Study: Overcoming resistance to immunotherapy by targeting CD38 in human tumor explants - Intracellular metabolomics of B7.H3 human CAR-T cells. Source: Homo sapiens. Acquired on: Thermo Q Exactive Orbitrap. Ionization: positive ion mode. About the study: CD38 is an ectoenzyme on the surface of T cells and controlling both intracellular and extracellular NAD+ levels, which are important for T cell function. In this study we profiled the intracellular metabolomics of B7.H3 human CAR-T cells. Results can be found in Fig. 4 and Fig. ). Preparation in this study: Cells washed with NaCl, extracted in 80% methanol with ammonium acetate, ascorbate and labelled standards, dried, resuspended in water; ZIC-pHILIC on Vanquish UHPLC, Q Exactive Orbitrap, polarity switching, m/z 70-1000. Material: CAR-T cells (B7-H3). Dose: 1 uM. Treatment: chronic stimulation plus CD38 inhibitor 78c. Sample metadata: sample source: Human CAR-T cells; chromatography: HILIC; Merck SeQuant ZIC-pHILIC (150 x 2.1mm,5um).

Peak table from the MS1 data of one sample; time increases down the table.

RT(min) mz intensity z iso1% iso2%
10.04 138.052 2.6e5 - - -
10.04 121.045 2.6e5 - - -
10.06 190.082 8.9e5 - - -
10.06 116.034 7.4e5 - - -
10.06 896.959 3.6e5 - - -
10.08 195.003 9.9e5 - - -
10.08 140.011 8.0e5 - - -
10.08 357.141 3.9e5 - - -
10.08 690.435 2.6e5 - - -
10.10 98.984 1.6e6 - - -
10.10 450.019 1.5e6 1 14 -
10.10 275.087 1.4e6 1 13 -
10.10 231.117 8.3e5 - - -
10.10 216.985 4.6e5 - - -
10.10 355.146 3.0e5 - - -
10.10 277.103 3.0e5 - - -
10.10 450.118 2.9e5 - - -
10.10 290.269 2.9e5 - - -
10.12 244.093 1.0e6 - - -
10.12 259.093 2.5e5 - - -
10.12 214.083 2.4e5 - - -
10.13 166.062 1.3e6 - - -
10.13 169.097 4.0e5 - - -
10.13 491.034 3.9e5 - - -
10.13 506.015 3.8e5 - - -
10.13 261.072 3.3e5 - - -
10.13 639.124 2.5e5 - - -
10.15 293.098 8.6e5 - - -
10.15 190.098 4.0e5 - - -
10.15 472.001 2.5e5 - - -
10.17 250.092 1.0e6 - - -
10.17 166.060 6.0e5 - - -
10.17 310.113 4.8e5 - - -
10.19 301.053 3.0e5 - - -
10.19 378.070 2.8e5 - - -
10.19 343.075 2.6e5 - - -
10.19 176.082 2.5e5 - - -
10.21 348.070 8.6e5 1 16 -
10.21 112.051 4.6e5 - - -
10.21 199.072 4.6e5 - - -
